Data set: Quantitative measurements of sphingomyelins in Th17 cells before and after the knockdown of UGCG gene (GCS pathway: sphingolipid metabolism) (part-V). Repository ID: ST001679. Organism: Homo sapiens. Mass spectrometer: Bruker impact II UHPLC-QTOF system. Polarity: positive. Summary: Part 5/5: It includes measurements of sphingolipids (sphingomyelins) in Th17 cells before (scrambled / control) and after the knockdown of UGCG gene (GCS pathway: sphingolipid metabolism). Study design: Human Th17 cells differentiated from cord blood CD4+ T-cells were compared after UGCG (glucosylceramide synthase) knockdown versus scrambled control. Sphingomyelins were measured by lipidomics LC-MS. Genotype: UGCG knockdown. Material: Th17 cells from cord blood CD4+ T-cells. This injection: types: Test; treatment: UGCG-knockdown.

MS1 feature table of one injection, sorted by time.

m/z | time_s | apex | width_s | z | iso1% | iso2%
312.238 | 148 | 7.0e2 | 18 | - | - | -
433.353 | 149 | 1.1e3 | 3 | 1 | 23 | 32
278.180 | 149 | 1.1e3 | 9 | - | - | -
299.159 | 149 | 7.8e2 | 22 | - | - | -
328.205 | 149 | 2.9e3 | 17 | - | - | -
214.250 | 149 | 9.7e2 | 6 | - | - | -
290.257 | 149 | 9.0e2 | 20 | - | - | -
347.157 | 149 | 8.8e2 | 17 | - | - | -
391.198 | 150 | 2.1e3 | 18 | - | - | -
409.075 | 150 | 2.1e3 | 4 | 1 | 26 | 60
352.202 | 150 | 1.6e3 | 17 | - | - | -
203.103 | 150 | 1.2e3 | 17 | - | - | -
464.369 | 150 | 1.2e3 | 7 | 1 | 39 | -
365.134 | 150 | 7.8e2 | 14 | - | - | -
350.251 | 151 | 1.3e3 | 22 | - | - | -
353.242 | 151 | 9.3e2 | 9 | - | - | -
354.239 | 151 | 2.3e3 | 16 | - | - | -
393.196 | 151 | 1.3e3 | 13 | 1 | 31 | -
302.284 | 152 | 2.7e3 | 12 | 1 | 24 | -
588.381 | 152 | 4.0e3 | 6 | 1 | 41 | 13
697.429 | 152 | 1.5e3 | 4 | 2 | 64 | -
266.206 | 152 | 8.2e2 | 9 | - | - | -
653.401 | 153 | 3.0e3 | 5 | 2 | 88 | -
675.414 | 153 | 2.2e3 | 5 | 2 | 72 | -
655.500 | 153 | 1.3e3 | 11 | 1 | 43 | -
719.442 | 153 | 8.9e2 | 8 | 2 | 74 | -
329.208 | 153 | 7.8e2 | 14 | - | - | -
848.624 | 153 | 7.4e2 | 6 | 1 | 45 | -
631.389 | 153 | 3.6e3 | 5 | 2 | 72 | -
350.172 | 153 | 1.3e3 | 20 | - | - | -
609.375 | 154 | 4.6e3 | 5 | 2 | 75 | -
229.891 | 154 | 9.4e2 | 55 | - | - | -
269.244 | 154 | 1.8e3 | 27 | - | - | -
1068.631 | 155 | 7.2e2 | 7 | 1 | 66 | -
244.224 | 155 | 1.4e3 | 18 | - | - | -
375.062 | 156 | 8.2e2 | 4 | - | - | -
351.096 | 156 | 1.5e3 | 8 | 1 | 28 | -
477.297 | 157 | 4.1e3 | 5 | 1 | 18 | -
980.583 | 157 | 2.6e3 | 4 | 1 | 46 | 22
360.101 | 157 | 1.4e3 | 14 | - | - | -
366.001 | 157 | 9.4e2 | 5 | - | - | -
407.027 | 157 | 8.8e2 | 4 | - | - | -
409.025 | 157 | 7.3e2 | 3 | - | - | -
936.559 | 157 | 3.1e3 | 6 | 1 | 54 | 22
455.285 | 157 | 1.7e3 | 6 | 2 | 63 | -
340.354 | 157 | 1.4e3 | 5 | - | - | -
1024.608 | 157 | 1.3e3 | 5 | 1 | 55 | 36
335.122 | 157 | 1.0e3 | 12 | - | - | -
313.140 | 157 | 9.2e2 | 10 | - | - | -
892.534 | 158 | 5.0e3 | 5 | 1 | 51 | 14
384.011 | 158 | 7.1e2 | 4 | - | - | -
358.104 | 158 | 2.6e3 | 15 | - | - | -
477.799 | 158 | 1.6e3 | 7 | 2 | 46 | -
267.169 | 158 | 1.0e3 | 16 | - | - | -
646.406 | 158 | 8.8e2 | 12 | - | - | -
433.273 | 158 | 8.5e2 | 7 | 2 | 72 | -
848.509 | 159 | 5.1e3 | 5 | 1 | 50 | 17
385.105 | 159 | 2.2e3 | 13 | - | - | -
675.436 | 159 | 8.0e2 | 7 | 2 | 85 | -
341.077 | 159 | 7.3e2 | 11 | - | - | -
270.245 | 159 | 7.1e2 | 15 | - | - | -
372.240 | 159 | 2.6e3 | 10 | - | - | -
259.188 | 159 | 9.8e2 | 7 | - | - | -
375.057 | 159 | 9.5e2 | 5 | - | - | -
352.039 | 159 | 8.4e2 | 4 | - | - | -
653.924 | 159 | 7.8e2 | 7 | - | - | -
354.037 | 159 | 7.1e2 | 4 | - | - | -
804.483 | 160 | 5.1e3 | 6 | 1 | 52 | 17
334.029 | 160 | 4.3e3 | 4 | - | - | -
359.088 | 160 | 2.9e3 | 14 | - | - | -
336.027 | 160 | 2.4e3 | 4 | - | - | -
361.086 | 160 | 1.4e3 | 14 | 1 | 25 | -
796.536 | 160 | 1.1e3 | 8 | - | - | -
272.108 | 160 | 9.6e2 | 4 | - | - | -
332.248 | 160 | 8.0e2 | 10 | - | - | -
462.350 | 160 | 6.9e2 | 7 | - | - | -
752.509 | 160 | 2.4e3 | 7 | 1 | 39 | 13
399.174 | 160 | 8.1e2 | 8 | - | - | -
312.193 | 160 | 7.3e2 | 12 | - | - | -
330.207 | 160 | 7.1e2 | 16 | - | - | -
205.083 | 161 | 4.4e3 | 14 | 1 | 22 | -
716.431 | 161 | 4.1e3 | 6 | 1 | 46 | 20
708.483 | 161 | 3.4e3 | 7 | 1 | 34 | 12
579.288 | 161 | 2.6e3 | 10 | 1 | 38 | -
200.197 | 161 | 1.3e3 | 12 | - | - | -
328.168 | 161 | 6.9e2 | 10 | - | - | -
664.458 | 161 | 4.2e3 | 7 | 1 | 48 | 15
660.484 | 161 | 1.1e3 | 6 | 1 | 50 | -
271.224 | 161 | 7.0e2 | 17 | - | - | -
280.159 | 162 | 4.0e3 | 14 | 1 | 24 | -
672.405 | 162 | 3.3e3 | 6 | 1 | 51 | 13
243.284 | 162 | 3.2e3 | 8 | 1 | 12 | -
588.382 | 162 | 2.2e3 | 5 | 1 | 45 | -
653.421 | 162 | 1.1e3 | 5 | - | - | -
704.511 | 162 | 1.0e3 | 7 | 1 | 36 | -
298.344 | 162 | 1.6e3 | 5 | 1 | 25 | -
353.245 | 162 | 9.4e2 | 15 | - | - | -
331.244 | 163 | 3.6e3 | 10 | - | - | -
628.379 | 163 | 2.3e3 | 6 | 1 | 41 | 20
597.477 | 163 | 2.2e3 | 5 | 1 | 35 | -
342.369 | 163 | 2.1e3 | 5 | 1 | 32 | -
584.353 | 163 | 1.5e3 | 6 | 1 | 40 | -
270.241 | 163 | 1.1e3 | 8 | - | - | -
391.198 | 163 | 1.0e3 | 9 | - | - | -
349.255 | 163 | 7.8e2 | 10 | - | - | -
350.172 | 163 | 7.1e2 | 6 | - | - | -
572.432 | 163 | 1.5e3 | 6 | 1 | 26 | -
616.458 | 163 | 1.3e3 | 8 | - | - | -
540.327 | 163 | 8.1e2 | 6 | 1 | 47 | -
330.261 | 164 | 4.4e3 | 16 | - | - | -
362.911 | 164 | 2.0e3 | 5 | - | - | -
528.406 | 164 | 1.5e3 | 7 | 1 | 49 | -
389.210 | 164 | 1.0e3 | 10 | - | - | -
354.239 | 164 | 1.0e3 | 7 | - | - | -
405.934 | 164 | 9.1e2 | 4 | - | - | -
300.989 | 164 | 8.8e2 | 4 | - | - | -
403.937 | 164 | 1.1e3 | 4 | - | - | -
609.393 | 164 | 8.2e2 | 3 | - | - | -
358.153 | 164 | 6.9e2 | 7 | - | - | -
371.323 | 165 | 2.2e3 | 14 | - | - | -
484.380 | 165 | 1.6e3 | 8 | - | - | -
440.355 | 165 | 1.5e3 | 9 | - | - | -
364.908 | 165 | 1.4e3 | 4 | - | - | -
440.264 | 165 | 8.1e2 | 3 | - | - | -
364.162 | 165 | 7.8e2 | 18 | - | - | -
228.266 | 165 | 1.8e3 | 10 | - | - | -
331.263 | 165 | 1.0e3 | 11 | - | - | -
244.224 | 165 | 9.5e2 | 3 | - | - | -
317.205 | 165 | 7.1e2 | 10 | - | - | -
400.302 | 166 | 2.9e3 | 7 | - | - | -
421.229 | 166 | 8.1e2 | 7 | - | - | -
437.203 | 166 | 8.0e2 | 6 | - | - | -
444.328 | 166 | 4.1e3 | 9 | 1 | 28 | -
399.247 | 166 | 3.6e3 | 9 | - | - | -
491.370 | 166 | 1.1e3 | 6 | 2 | 79 | -
429.236 | 166 | 8.7e2 | 15 | - | - | -
350.229 | 166 | 7.8e2 | 12 | - | - | -
257.208 | 166 | 7.7e2 | 12 | - | - | -
269.206 | 167 | 1.5e3 | 12 | - | - | -
410.282 | 167 | 9.5e2 | 15 | - | - | -
590.395 | 167 | 7.4e2 | 7 | 2 | 76 | -
428.265 | 167 | 7.2e2 | 5 | - | - | -
546.370 | 168 | 2.0e3 | 7 | 2 | 83 | -
297.200 | 168 | 1.6e3 | 7 | - | - | -
383.275 | 168 | 1.2e3 | 9 | - | - | -
396.328 | 168 | 1.1e3 | 7 | - | - | -
400.250 | 168 | 1.0e3 | 8 | - | - | -
313.174 | 168 | 9.2e2 | 8 | - | - | -
401.304 | 168 | 7.5e2 | 10 | - | - | -
300.286 | 168 | 7.5e2 | 8 | - | - | -
356.276 | 168 | 1.8e3 | 8 | 1 | 32 | -
369.122 | 168 | 1.5e3 | 6 | 1 | 26 | -
427.263 | 168 | 1.4e3 | 11 | - | - | -
568.383 | 168 | 1.4e3 | 5 | 2 | 66 | -
579.288 | 168 | 1.1e3 | 3 | - | - | -
512.341 | 168 | 9.2e2 | 5 | 2 | 49 | -
452.317 | 168 | 9.0e2 | 10 | - | - | -
312.249 | 168 | 8.3e2 | 7 | - | - | -
584.395 | 168 | 7.5e2 | 11 | - | - | -
339.286 | 168 | 7.5e2 | 9 | - | - | -
371.098 | 168 | 7.4e2 | 11 | - | - | -
335.276 | 168 | 7.2e2 | 11 | - | - | -
490.325 | 168 | 7.1e2 | 6 | 2 | 86 | -
354.201 | 168 | 6.9e2 | 8 | - | - | -
352.302 | 168 | 6.9e2 | 7 | - | - | -
409.279 | 169 | 3.7e3 | 14 | - | - | -
205.082 | 169 | 2.9e3 | 5 | - | - | -
393.305 | 169 | 1.6e3 | 14 | - | - | -
385.105 | 169 | 9.2e2 | 9 | - | - | -
443.237 | 169 | 8.2e2 | 13 | - | - | -
628.421 | 169 | 7.2e2 | 7 | - | - | -
461.170 | 169 | 6.8e2 | 7 | - | - | -
302.141 | 169 | 2.4e3 | 7 | - | - | -
291.250 | 169 | 2.0e3 | 12 | 1 | 31 | -
524.358 | 170 | 2.6e3 | 7 | 2 | 90 | -
468.307 | 170 | 1.9e3 | 5 | 1 | 31 | -
427.064 | 170 | 1.8e3 | 10 | 1 | 39 | -
459.175 | 170 | 1.5e3 | 9 | - | - | -
297.079 | 170 | 1.3e3 | 11 | - | - | -
476.304 | 170 | 9.2e2 | 9 | - | - | -
986.652 | 170 | 8.3e2 | 5 | 1 | 75 | -
446.300 | 170 | 8.1e2 | 5 | - | - | -
874.566 | 170 | 8.0e2 | 6 | - | - | -
600.427 | 170 | 7.6e2 | 9 | - | - | -
480.331 | 170 | 4.4e3 | 5 | 2 | 56 | -
502.344 | 170 | 3.8e3 | 6 | 2 | 53 | -
270.312 | 170 | 3.3e3 | 13 | - | - | -
247.224 | 170 | 2.7e3 | 12 | - | - | -
319.281 | 170 | 1.3e3 | 10 | - | - | -
411.090 | 170 | 1.3e3 | 10 | - | - | -
830.541 | 170 | 1.1e3 | 6 | 1 | 56 | -
540.369 | 170 | 1.1e3 | 8 | - | - | -
496.343 | 170 | 1.1e3 | 9 | 1 | 34 | -
475.149 | 170 | 7.8e2 | 12 | - | - | -
942.627 | 171 | 1.9e3 | 5 | 1 | 58 | 20
413.249 | 171 | 1.5e3 | 9 | 1 | 34 | -
299.059 | 171 | 7.9e2 | 11 | - | - | -
516.349 | 171 | 7.9e2 | 6 | 1 | 47 | -
336.307 | 171 | 7.4e2 | 11 | - | - | -
290.052 | 171 | 7.0e2 | 11 | - | - | -
458.318 | 171 | 4.4e3 | 5 | 2 | 51 | -
352.243 | 171 | 3.5e3 | 15 | - | - | -
436.305 | 171 | 3.2e3 | 6 | 2 | 55 | -
380.334 | 171 | 1.9e3 | 6 | - | - | -
429.222 | 171 | 1.8e3 | 5 | 1 | 25 | -
786.515 | 171 | 1.4e3 | 6 | 1 | 46 | -
331.245 | 171 | 1.4e3 | 7 | - | - | -
556.401 | 171 | 1.0e3 | 7 | - | - | -
472.323 | 171 | 9.5e2 | 6 | - | - | -
398.209 | 171 | 7.2e2 | 10 | - | - | -
468.385 | 172 | 4.2e3 | 10 | 1 | 30 | -
512.411 | 172 | 4.0e3 | 10 | 1 | 33 | -
898.602 | 172 | 3.3e3 | 6 | 1 | 54 | 19
556.437 | 172 | 2.4e3 | 10 | 1 | 42 | -
742.489 | 172 | 2.0e3 | 6 | 1 | 38 | -
503.201 | 172 | 1.7e3 | 11 | - | - | -
344.223 | 172 | 1.5e3 | 11 | 1 | 28 | -
705.431 | 172 | 1.5e3 | 5 | 2 | 83 | -
519.175 | 172 | 1.4e3 | 6 | - | - | -
727.447 | 172 | 8.0e2 | 5 | 2 | 82 | -
371.159 | 172 | 7.2e2 | 9 | - | - | -
661.407 | 172 | 2.7e3 | 4 | 2 | 78 | -
424.359 | 172 | 2.6e3 | 10 | 1 | 33 | -
683.420 | 172 | 2.0e3 | 5 | 2 | 86 | -
520.390 | 172 | 1.3e3 | 6 | 2 | 79 | -
460.290 | 172 | 8.7e2 | 11 | - | - | -
425.211 | 173 | 3.4e3 | 5 | 1 | 29 | -
414.292 | 173 | 2.0e3 | 4 | 2 | 53 | -
702.495 | 173 | 1.3e3 | 7 | 1 | 45 | -
547.227 | 173 | 7.4e2 | 11 | - | - | -
441.185 | 173 | 4.8e3 | 6 | 1 | 25 | 11
617.380 | 173 | 3.6e3 | 5 | 2 | 73 | -
639.393 | 173 | 3.2e3 | 5 | 2 | 76 | -
698.464 | 173 | 2.0e3 | 6 | 1 | 42 | -
329.156 | 173 | 1.8e3 | 6 | - | - | -
226.985 | 173 | 1.6e3 | 150 | - | - | -
494.321 | 173 | 1.4e3 | 8 | 1 | 48 | -
595.367 | 174 | 4.7e3 | 5 | 2 | 62 | -
403.229 | 174 | 2.1e3 | 6 | 1 | 28 | -
610.412 | 174 | 1.7e3 | 6 | 1 | 36 | -
746.519 | 174 | 8.7e2 | 8 | 1 | 52 | -
341.313 | 174 | 3.4e3 | 7 | 1 | 23 | -
654.437 | 174 | 1.7e3 | 7 | 1 | 49 | -
261.182 | 174 | 8.2e2 | 8 | - | - | -
325.318 | 175 | 4.5e3 | 5 | 1 | 22 | -
658.468 | 175 | 1.6e3 | 7 | 1 | 40 | -
271.315 | 175 | 7.7e2 | 15 | - | - | -
363.300 | 175 | 7.4e2 | 4 | - | - | -
1128.668 | 175 | 6.9e2 | 4 | - | - | -
573.354 | 175 | 4.5e3 | 5 | 2 | 71 | -
614.442 | 175 | 1.9e3 | 8 | 1 | 55 | -
258.240 | 175 | 1.2e3 | 8 | - | - | -
379.269 | 175 | 1.1e3 | 8 | - | - | -
586.448 | 175 | 9.0e2 | 5 | 1 | 47 | -
392.280 | 175 | 8.0e2 | 10 | - | - | -
570.416 | 176 | 2.7e3 | 7 | 1 | 46 | 24
566.386 | 176 | 1.1e3 | 7 | - | - | -
293.244 | 176 | 1.1e3 | 9 | - | - | -
1084.641 | 176 | 8.8e2 | 5 | 1 | 73 | -
533.168 | 176 | 8.8e2 | 4 | - | - | -
551.341 | 176 | 4.1e3 | 5 | 2 | 80 | -
529.328 | 176 | 3.8e3 | 5 | 2 | 65 | -
542.421 | 176 | 1.0e3 | 10 | - | - | -
282.045 | 176 | 9.2e2 | 5 | - | - | -
571.122 | 176 | 7.3e2 | 3 | - | - | -
522.360 | 176 | 7.1e2 | 9 | - | - | -
526.390 | 177 | 3.8e3 | 6 | 1 | 33 | -
549.412 | 177 | 1.7e3 | 5 | 2 | 64 | -
1040.617 | 177 | 1.3e3 | 5 | 1 | 66 | 47
498.395 | 177 | 1.1e3 | 9 | - | - | -
996.594 | 177 | 2.0e3 | 5 | 1 | 69 | 26
483.367 | 177 | 1.6e3 | 7 | - | - | -
552.345 | 177 | 1.2e3 | 4 | 2 | 37 | -
310.203 | 177 | 1.1e3 | 6 | - | - | -
485.303 | 177 | 9.8e2 | 5 | 2 | 77 | -
512.376 | 177 | 9.4e2 | 12 | - | - | -
952.569 | 178 | 3.2e3 | 5 | 1 | 58 | 19
350.146 | 178 | 8.7e2 | 21 | - | - | -
227.161 | 178 | 8.6e2 | 6 | - | - | -
242.878 | 178 | 8.0e2 | 50 | - | - | -
908.544 | 178 | 3.7e3 | 4 | 1 | 57 | 19
507.316 | 178 | 2.4e3 | 5 | 2 | 75 | -
454.370 | 178 | 1.2e3 | 9 | - | - | -
349.140 | 178 | 1.1e3 | 6 | - | - | -
647.188 | 178 | 1.0e3 | 3 | - | - | -
645.189 | 178 | 9.2e2 | 3 | - | - | -
729.240 | 178 | 8.6e2 | 3 | - | - | -
624.294 | 178 | 8.0e2 | 3 | - | - | -
673.186 | 178 | 7.9e2 | 3 | - | - | -
215.080 | 178 | 7.8e2 | 4 | - | - | -
449.336 | 178 | 7.2e2 | 5 | - | - | -
665.321 | 178 | 7.0e2 | 4 | - | - | -
482.365 | 179 | 4.1e3 | 7 | - | - | -
245.172 | 179 | 4.0e3 | 5 | 1 | 13 | -
309.200 | 179 | 3.4e3 | 7 | - | - | -
693.189 | 179 | 3.0e3 | 4 | 1 | 41 | 100
325.174 | 179 | 3.0e3 | 6 | 1 | 28 | -
607.267 | 179 | 2.8e3 | 4 | 1 | 33 | 48
545.346 | 179 | 2.4e3 | 4 | 1 | 42 | -
509.276 | 179 | 2.3e3 | 4 | 1 | 42 | -
669.189 | 179 | 2.2e3 | 4 | 1 | 37 | 104
525.250 | 179 | 1.3e3 | 4 | - | - | -
612.222 | 179 | 1.2e3 | 4 | - | - | -
271.144 | 179 | 1.1e3 | 6 | - | - | -
507.365 | 179 | 9.6e2 | 6 | 2 | 81 | -
529.378 | 179 | 8.9e2 | 6 | - | - | -
727.241 | 179 | 8.7e2 | 4 | - | - | -
547.230 | 179 | 7.9e2 | 5 | - | - | -
602.424 | 179 | 7.6e2 | 11 | - | - | -
628.196 | 179 | 7.2e2 | 3 | - | - | -
723.388 | 179 | 6.9e2 | 3 | - | - | -
864.519 | 179 | 4.2e3 | 4 | 1 | 49 | 20
566.241 | 179 | 2.5e3 | 4 | 1 | 40 | 50
459.347 | 179 | 2.2e3 | 6 | 1 | 22 | -
410.344 | 179 | 1.2e3 | 5 | - | - | -
532.351 | 179 | 1.1e3 | 4 | - | - | -
560.382 | 179 | 1.0e3 | 5 | 1 | 47 | -
279.229 | 179 | 9.0e2 | 9 | - | - | -
354.237 | 179 | 8.5e2 | 10 | - | - | -
531.257 | 179 | 7.3e2 | 3 | - | - | -
338.263 | 179 | 7.2e2 | 5 | - | - | -
438.339 | 180 | 4.5e3 | 7 | 1 | 25 | -
214.213 | 180 | 2.7e3 | 6 | - | - | -
394.313 | 180 | 2.5e3 | 8 | 1 | 27 | -
780.540 | 180 | 1.1e3 | 9 | - | - | -
824.566 | 180 | 8.7e2 | 7 | 1 | 46 | -
820.494 | 180 | 3.6e3 | 4 | 1 | 52 | 21
468.988 | 180 | 2.5e3 | 4 | 1 | 43 | 71
525.470 | 180 | 2.1e3 | 5 | 1 | 31 | -
386.229 | 180 | 1.9e3 | 20 | - | - | -
536.386 | 180 | 1.4e3 | 10 | - | - | -
485.351 | 180 | 1.3e3 | 6 | 2 | 50 | -
558.399 | 180 | 1.1e3 | 10 | 2 | 82 | -
580.412 | 180 | 8.6e2 | 10 | 2 | 87 | -
720.484 | 180 | 7.8e2 | 6 | - | - | -
463.841 | 180 | 7.7e2 | 5 | - | - | -
324.358 | 180 | 7.6e2 | 5 | - | - | -
349.291 | 180 | 7.5e2 | 11 | - | - | -
776.467 | 181 | 2.6e3 | 5 | 1 | 59 | 22
578.432 | 181 | 2.1e3 | 5 | 2 | 74 | -
441.324 | 181 | 1.8e3 | 4 | 2 | 40 | -
283.260 | 181 | 1.7e3 | 39 | - | - | -
492.360 | 181 | 1.5e3 | 12 | 2 | 64 | -
736.515 | 181 | 1.4e3 | 7 | - | - | -
327.191 | 181 | 1.0e3 | 7 | - | - | -
520.332 | 181 | 9.8e2 | 9 | - | - | -
514.373 | 181 | 1.4e3 | 11 | 2 | 67 | -
350.288 | 181 | 1.4e3 | 8 | - | - | -
397.293 | 181 | 1.1e3 | 8 | - | - | -
864.618 | 181 | 1.1e3 | 6 | 1 | 58 | -
289.234 | 181 | 8.8e2 | 10 | - | - | -
256.260 | 182 | 3.4e3 | 5 | 1 | 16 | -
414.318 | 182 | 2.6e3 | 6 | 1 | 36 | -
732.441 | 182 | 2.4e3 | 4 | 1 | 45 | -
305.265 | 182 | 2.3e3 | 7 | 1 | 23 | -
333.261 | 182 | 2.0e3 | 8 | 1 | 35 | -
377.286 | 182 | 1.9e3 | 8 | - | - | -
378.290 | 182 | 1.9e3 | 5 | - | - | -
355.242 | 182 | 1.6e3 | 8 | - | - | -
463.339 | 182 | 1.2e3 | 7 | - | - | -
419.313 | 182 | 1.2e3 | 9 | 2 | 40 | -
299.196 | 182 | 9.0e2 | 8 | - | - | -
426.276 | 182 | 8.9e2 | 29 | - | - | -
815.370 | 182 | 8.5e2 | 5 | - | - | -
322.291 | 182 | 8.2e2 | 6 | - | - | -
693.493 | 182 | 7.8e2 | 6 | - | - | -
261.239 | 182 | 4.5e3 | 7 | 1 | 18 | -
283.221 | 182 | 2.3e3 | 7 | - | - | -
311.216 | 182 | 1.7e3 | 8 | 1 | 35 | -
388.319 | 182 | 1.5e3 | 5 | 1 | 32 | -
370.292 | 182 | 1.4e3 | 8 | - | - | -
623.408 | 182 | 7.8e2 | 10 | - | - | -
353.263 | 182 | 7.8e2 | 13 | - | - | -
297.275 | 182 | 7.7e2 | 17 | - | - | -
676.458 | 182 | 7.6e2 | 5 | - | - | -
536.887 | 182 | 7.1e2 | 12 | - | - | -
352.242 | 183 | 3.6e3 | 10 | - | - | -
776.567 | 183 | 3.3e3 | 5 | 1 | 37 | -
227.198 | 183 | 2.6e3 | 8 | - | - | -
356.198 | 183 | 2.2e3 | 5 | - | - | -
331.221 | 183 | 1.9e3 | 8 | 1 | 32 | -
820.593 | 183 | 1.6e3 | 6 | 1 | 52 | -
349.247 | 183 | 1.6e3 | 7 | - | - | -
688.416 | 183 | 1.5e3 | 5 | - | - | -
318.242 | 183 | 1.4e3 | 4 | - | - | -
689.419 | 183 | 1.1e3 | 5 | - | - | -
344.733 | 183 | 8.1e2 | 6 | 2 | 71 | -
737.518 | 183 | 7.3e2 | 6 | - | - | -
373.213 | 183 | 7.1e2 | 7 | - | - | -
326.265 | 183 | 2.8e3 | 6 | 1 | 26 | -
648.463 | 183 | 1.6e3 | 7 | 1 | 57 | -
347.195 | 183 | 1.5e3 | 8 | - | - | -
300.231 | 183 | 1.2e3 | 4 | - | - | -
360.335 | 183 | 1.2e3 | 12 | - | - | -
378.792 | 183 | 7.8e2 | 4 | - | - | -
341.228 | 183 | 7.4e2 | 6 | - | - | -
330.243 | 184 | 4.3e3 | 5 | 1 | 32 | -
370.234 | 184 | 4.0e3 | 5 | - | - | -
351.741 | 184 | 2.5e3 | 6 | - | - | -
340.224 | 184 | 1.8e3 | 5 | - | - | -
